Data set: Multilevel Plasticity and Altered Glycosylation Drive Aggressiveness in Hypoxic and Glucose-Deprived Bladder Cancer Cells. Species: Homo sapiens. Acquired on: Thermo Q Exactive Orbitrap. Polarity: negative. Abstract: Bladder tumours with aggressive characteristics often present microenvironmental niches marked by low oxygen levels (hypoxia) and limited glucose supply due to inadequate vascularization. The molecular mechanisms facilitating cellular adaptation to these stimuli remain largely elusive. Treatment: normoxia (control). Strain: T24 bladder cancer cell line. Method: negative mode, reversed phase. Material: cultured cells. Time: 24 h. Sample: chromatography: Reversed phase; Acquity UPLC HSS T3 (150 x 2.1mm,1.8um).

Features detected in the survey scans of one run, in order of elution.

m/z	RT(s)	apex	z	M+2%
420.3359	742	1.4e5	-	-
319.2418	742	1.3e5	-	-
589.5201	742	1.2e5	-	-
352.2694	742	9.2e4	-	-
341.2238	742	8.8e4	-	-
127.9473	742	7.2e4	-	-
595.2912	742	6.3e4	-	-
505.3347	742	6.2e4	-	-
621.3065	742	4.6e4	-	-
353.1759	742	4.5e4	-	-
93.0196	742	4.1e4	-	-
368.2432	743	6.4e5	1	-
379.2536	743	3.3e5	1	-
127.9147	743	3.2e5	-	-
174.0363	743	2.8e5	-	-
254.0657	743	1.2e5	-	-
467.2619	743	1.1e5	-	-
722.5155	743	1.0e5	-	-
128.9127	743	7.8e4	-	-
230.1403	743	6.7e4	-	-
866.5096	743	6.4e4	-	-
203.0563	743	5.0e4	-	-
163.9116	743	4.9e4	-	-
265.0122	743	4.9e4	-	-
134.0353	743	4.9e4	-	-
150.0303	743	4.7e4	-	-
172.9580	743	3.8e4	-	-
429.3347	745	1.1e5	-	-
299.1985	745	4.5e4	-	-
412.3448	746	1.7e5	-	-
156.9912	746	6.1e4	-	-
153.0048	746	5.3e4	-	-
150.0416	746	4.8e4	-	-
745.5067	746	4.2e4	-	-
189.0405	746	3.9e4	-	-
127.9265	747	1.1e5	-	-
721.5054	747	4.7e4	-	-
182.9803	747	4.4e4	-	-
197.0043	748	2.0e5	-	-
143.8946	748	1.1e5	-	-
491.3429	748	5.3e4	-	-
115.0756	748	4.1e4	-	-
483.2747	750	4.4e5	-	-
420.2443	750	2.6e5	1	-
394.2586	750	1.2e5	-	-
155.0013	750	1.2e5	-	-
116.8940	750	5.6e4	-	-
391.3596	750	4.1e4	-	-
381.2331	754	5.2e5	1	-
571.4714	754	4.0e5	1	-
597.3069	754	2.5e5	-	-
484.2781	754	1.0e5	-	-
322.2151	754	9.0e4	-	-
222.0061	754	8.0e4	-	-
152.9858	754	7.6e4	-	-
508.7054	754	7.3e4	-	-
571.2909	754	5.2e4	-	-
409.2280	754	4.9e4	-	-
188.0213	754	4.2e4	-	-
128.9961	755	1.5e5	-	-
544.4521	755	9.4e4	-	-
522.3242	755	8.4e4	-	-
554.4809	755	6.9e4	-	-
229.9979	755	4.8e4	-	-
143.9056	756	1.1e5	-	-
116.9614	756	5.0e4	-	-
221.8008	756	4.1e4	-	-
321.2117	758	4.6e5	-	-
507.7063	758	2.0e5	-	-
203.8726	758	1.4e5	-	-
143.9465	758	1.2e5	-	-
224.9558	758	5.5e4	-	-
446.2598	759	4.0e5	1	-
278.8211	759	2.7e5	-	-
598.3105	759	9.7e4	-	-
248.0159	759	7.5e4	-	-
180.9811	759	6.0e4	-	-
353.2170	759	5.2e4	-	-
180.9891	759	4.9e4	-	-
233.8492	760	7.9e4	-	-
89.9467	760	7.4e4	-	-
176.8727	761	2.4e5	-	-
477.7043	761	2.4e5	2	-
116.9332	761	6.8e4	-	-
464.6967	761	6.4e4	-	-
247.8829	761	6.4e4	-	-
358.9746	761	5.9e4	-	-
490.7123	763	2.6e5	-	-
137.9320	763	1.2e5	-	-
347.2274	763	1.1e5	-	-
182.9852	763	1.1e5	-	-
257.8384	763	1.0e5	-	-
493.6907	763	9.7e4	-	-
216.8540	763	6.8e4	-	-
176.8811	764	6.3e5	-	-
258.8349	764	5.1e5	-	-
139.9375	764	4.2e5	-	-
180.0333	764	3.7e5	-	-
146.9046	764	2.7e5	-	-
109.9411	764	2.3e5	-	-
865.5063	764	1.2e5	-	-
508.2079	764	1.1e5	-	-
136.9416	764	9.3e4	-	-
111.9365	764	8.9e4	-	-
493.2203	764	8.0e4	-	-
506.6982	764	7.4e4	-	-
199.9153	764	6.3e4	-	-
428.2490	764	6.1e4	-	-
595.2911	764	4.2e4	-	-
201.8767	765	6.4e5	-	-
133.9440	765	2.8e5	-	-
425.2595	765	2.3e5	-	-
208.8536	765	2.0e5	-	-
320.7834	765	1.6e5	-	-
290.8072	765	1.5e5	-	-
224.0217	765	1.5e5	-	-
240.8260	765	1.2e5	-	-
141.9371	765	1.2e5	-	-
179.8650	765	1.1e5	-	-
460.7657	765	1.0e5	-	-
352.7557	765	9.2e4	-	-
116.9322	765	7.0e4	-	-
110.0068	765	5.5e4	-	-
260.8306	765	5.5e4	-	-
163.0257	765	4.4e4	-	-
723.5184	765	3.9e4	-	-
288.8113	767	6.0e5	-	-
310.7934	767	4.0e5	-	-
344.7612	767	2.6e5	-	-
97.9116	767	2.3e5	-	-
358.7397	767	1.8e5	-	-
143.8962	767	1.8e5	-	-
143.9213	767	1.5e5	-	-
171.9001	767	1.3e5	-	-
435.2536	767	1.3e5	-	-
376.7334	767	1.2e5	-	-
390.7119	767	1.1e5	-	-
312.7893	767	9.5e4	-	-
463.7164	767	8.1e4	-	-
484.7121	767	7.0e4	-	-
146.8962	767	6.8e4	-	-
392.7081	767	6.7e4	-	-
322.7792	767	6.5e4	-	-
360.7357	767	6.2e4	-	-
145.9081	767	5.9e4	-	-
374.7377	768	3.0e5	-	-
80.9641	768	2.1e5	-	-
167.9427	768	1.7e5	-	-
406.7099	768	1.4e5	-	-
224.8574	768	1.2e5	-	-
146.0054	768	8.1e4	-	-
408.7055	768	7.5e4	-	-
280.8170	768	6.3e4	-	-
446.7492	768	5.2e4	-	-
422.6840	768	5.1e4	-	-
210.8495	768	4.9e4	-	-
153.0048	768	4.6e4	-	-
326.7674	769	1.0e5	-	-
101.0010	769	8.2e4	-	-
172.0025	769	6.5e4	-	-
148.0256	769	5.6e4	-	-
273.0212	769	5.3e4	-	-
901.5352	771	4.2e5	1	-
335.2968	771	2.1e5	-	-
156.0184	771	7.3e4	-	-
459.3285	771	6.7e4	-	-
156.9911	771	5.8e4	-	-
182.9804	771	4.0e4	-	-
207.8457	772	1.2e5	-	-
133.0150	772	9.6e4	-	-
143.8830	772	8.7e4	-	-
928.5548	772	8.1e4	-	-
224.9552	772	5.6e4	-	-
151.9476	773	1.9e5	-	-
504.7284	773	1.7e5	1	-
228.8580	773	1.5e5	-	-
230.8747	773	1.3e5	-	-
335.2275	773	9.1e4	-	-
478.7121	773	9.0e4	-	-
79.9385	773	7.9e4	-	-
516.7281	773	5.4e4	-	-
571.2912	773	4.5e4	-	-
491.7205	775	5.2e5	1	-
225.8659	775	3.8e5	-	-
903.5343	775	1.8e5	1	-
226.8703	775	1.5e5	-	-
491.2141	775	1.2e5	-	-
224.0602	775	1.1e5	-	-
215.9103	775	1.0e5	-	-
469.2858	775	9.4e4	-	-
238.8345	775	7.0e4	-	-
224.7767	775	6.5e4	-	-
246.8488	776	2.4e5	-	-
463.2151	776	1.2e5	-	-
528.7247	776	1.2e5	2	-
224.8551	776	1.0e5	-	-
128.9314	776	1.0e5	-	-
475.7343	776	9.0e4	-	-
81.9605	776	7.3e4	-	-
248.9685	776	6.8e4	-	-
116.9332	776	6.4e4	-	-
377.2379	776	6.1e4	-	-
81.9521	777	5.6e5	-	-
112.9542	777	4.5e5	-	-
111.9463	777	4.2e5	-	-
194.8898	777	2.3e5	-	-
264.6116	777	2.0e5	-	-
143.9069	777	1.5e5	-	-
147.8925	777	1.5e5	-	-
94.9798	777	1.4e5	-	-
143.8558	777	1.2e5	-	-
505.2299	777	9.9e4	2	-
80.9556	777	9.5e4	-	-
513.3116	777	4.6e4	-	-
180.9810	777	4.4e4	-	-
136.8980	777	4.4e4	-	-
219.1757	777	4.1e4	-	-
217.8494	777	4.0e4	-	-
473.2842	778	3.4e5	1	-
143.9481	778	1.0e5	-	-
95.9424	778	9.1e4	-	-
390.2701	778	8.8e4	-	-
281.5950	778	8.7e4	-	-
503.7205	778	7.6e4	-	-
112.9264	778	6.5e4	-	-
152.0095	778	5.9e4	-	-
492.2222	780	2.8e5	-	-
143.9213	780	1.4e5	-	-
297.2810	780	6.6e4	-	-
426.9696	780	4.4e4	-	-
79.9578	781	1.1e5	-	-
135.9524	782	5.4e4	-	-
182.9969	782	4.7e4	-	-
230.1402	784	5.0e4	-	-
153.0048	784	5.0e4	-	-
182.9801	784	4.1e4	-	-
128.9961	785	1.4e5	-	-
156.9910	785	7.5e4	-	-
116.9332	785	6.4e4	-	-
476.2360	785	4.4e4	-	-
119.0243	785	3.9e4	-	-
307.9949	788	7.8e4	-	-
188.0324	788	6.1e4	-	-
365.2379	788	5.3e4	-	-
169.0265	788	5.2e4	-	-
193.8934	788	4.7e4	-	-
366.9859	788	4.3e4	-	-
134.8993	788	4.0e4	-	-
145.0377	789	4.1e4	-	-
113.0235	789	4.0e4	-	-
328.9889	790	5.8e5	-	-
179.0320	790	2.8e5	-	-
361.3125	790	6.9e4	-	-
151.0143	790	5.2e4	-	-
372.9897	790	3.8e4	-	-
185.0327	792	7.8e4	-	-
124.0337	792	5.5e4	-	-
188.0213	792	5.1e4	-	-
217.0984	792	4.8e4	-	-
112.9542	793	2.7e5	-	-
570.4680	793	2.1e5	1	32
580.4969	793	1.4e5	1	-
461.2681	793	6.3e4	-	-
212.9794	793	5.4e4	-	-
180.0160	793	4.0e4	-	-
597.4871	794	5.9e5	1	9
95.0071	794	4.0e4	-	-
136.0258	796	5.0e5	-	-
128.9961	796	1.6e5	-	-
116.9333	796	8.2e4	-	-
146.0214	796	5.6e4	-	-
200.0327	796	5.4e4	-	-
177.0164	796	5.2e4	-	-
144.9448	796	4.4e4	-	-
164.0210	797	3.9e5	-	-
96.0193	797	1.2e5	-	-
133.0151	797	1.1e5	-	-
146.9555	797	8.9e4	-	-
209.9691	797	7.6e4	-	-
146.9763	797	7.6e4	-	-
149.0101	797	7.4e4	-	-
144.9816	797	6.3e4	-	-
116.9357	797	5.9e4	-	-
183.0044	797	5.6e4	-	-
748.5712	797	5.2e4	-	-
112.9784	797	4.7e4	-	-
792.5326	797	4.7e4	-	-
118.0080	797	4.6e4	-	-
203.0562	797	4.1e4	-	-
221.0128	797	4.1e4	-	-
146.9077	798	5.9e5	-	-
156.9910	798	7.0e4	-	-
764.5586	798	6.4e4	-	-
142.0155	798	5.4e4	-	-
871.5374	798	5.1e4	-	-
265.0122	798	5.1e4	-	-
767.5187	798	4.2e4	-	-
348.8707	798	3.9e4	-	-
103.9723	798	3.8e4	-	-
297.2808	800	9.9e4	-	-
146.0055	800	6.8e4	-	-
180.9890	800	4.5e4	-	-
146.9714	801	6.9e4	-	-
294.9831	801	4.2e4	-	-
145.0379	801	4.0e4	-	-
509.3290	802	6.7e4	-	-
153.8680	802	5.4e4	-	-
723.5213	802	4.5e4	-	-
108.0195	804	2.8e5	-	-
248.9685	804	7.8e4	-	-
323.2966	804	7.7e4	-	-
600.3263	804	6.8e4	-	-
229.9980	804	5.6e4	-	-
110.0068	804	4.4e4	-	-
185.0579	804	3.9e4	-	-
522.3243	805	3.7e5	1	-
505.3346	805	1.1e5	-	-
135.0306	806	3.9e5	-	-
132.9911	806	2.0e5	-	-
95.9751	806	1.2e5	-	-
495.3053	806	7.5e4	-	-
187.0374	806	3.9e4	-	-
448.2755	808	1.6e5	-	-
133.0151	808	9.3e4	-	-
459.3289	808	5.9e4	-	-
183.0423	808	4.2e4	-	-
131.9897	808	3.9e4	-	-
146.0352	809	4.5e4	-	-
161.0210	810	4.8e4	-	-
135.0431	810	4.5e4	-	-
208.0980	810	4.2e4	-	-
146.9868	810	4.0e4	-	-
186.9143	812	4.0e4	-	-
182.9820	813	4.4e4	-	-
202.0091	813	4.3e4	-	-
349.2431	814	1.4e5	-	-
156.9910	814	6.0e4	-	-
221.0129	814	4.1e4	-	-
128.9961	816	1.5e5	-	-
348.8708	816	4.0e4	-	-
241.0728	817	7.2e4	-	-
150.0302	817	6.1e4	-	-
426.9693	817	4.1e4	-	-
203.8186	817	3.7e4	-	-
127.9264	818	9.4e4	-	-
156.9912	818	6.5e4	-	-
230.9867	818	4.9e4	-	-
346.8730	819	6.5e4	-	-
145.0864	822	4.3e4	-	-
219.9842	822	3.9e4	-	-
246.8055	823	4.1e4	-	-
116.0247	825	5.0e4	-	-
135.0193	825	4.0e4	-	-
248.0807	826	3.3e5	2	-
112.9542	826	1.7e5	-	-
133.0150	826	1.0e5	-	-
297.2445	826	5.2e4	-	-
146.9842	827	5.1e4	-	-
249.0788	827	4.4e4	-	-
511.3060	829	1.6e5	1	-
127.9264	829	8.7e4	-	-
156.9910	829	6.3e4	-	-
112.9879	829	5.7e4	-	-
459.3289	829	5.3e4	-	-
199.0492	829	4.1e4	-	-
146.9708	830	6.6e4	-	-
146.0177	830	5.3e4	-	-
112.9806	830	4.2e4	-	-
135.0437	831	3.8e4	-	-
187.0373	833	4.2e4	-	-
158.9183	834	5.3e4	-	-
135.0441	834	5.0e4	-	-
151.0507	834	4.0e4	-	-
269.2496	834	3.9e4	-	-
97.0109	834	3.8e4	-	-
599.3228	835	2.1e5	-	-
112.9541	835	1.3e5	-	-
733.5261	835	1.2e5	-	-
133.0149	835	9.0e4	-	-
716.5326	835	8.1e4	-	-
706.5062	835	6.1e4	-	-
771.5216	835	5.4e4	-	-
110.9749	835	5.3e4	-	-
255.0886	835	4.7e4	-	-
766.5462	835	4.1e4	-	-
848.5887	835	3.9e4	-	-
165.0407	837	1.0e5	-	-
750.5364	837	5.9e4	-	-
188.9355	837	5.4e4	-	-
461.2675	837	4.9e4	-	-
171.0663	837	3.9e4	-	-
156.9904	838	6.2e4	-	-
723.5221	838	3.9e4	-	-
158.8705	839	3.8e5	-	-
162.8657	839	1.3e5	-	-
146.9177	839	7.0e4	-	-
163.0257	839	4.8e4	-	-
172.9578	839	4.3e4	-	-
95.0071	839	4.0e4	-	-
155.8651	839	3.8e4	-	-
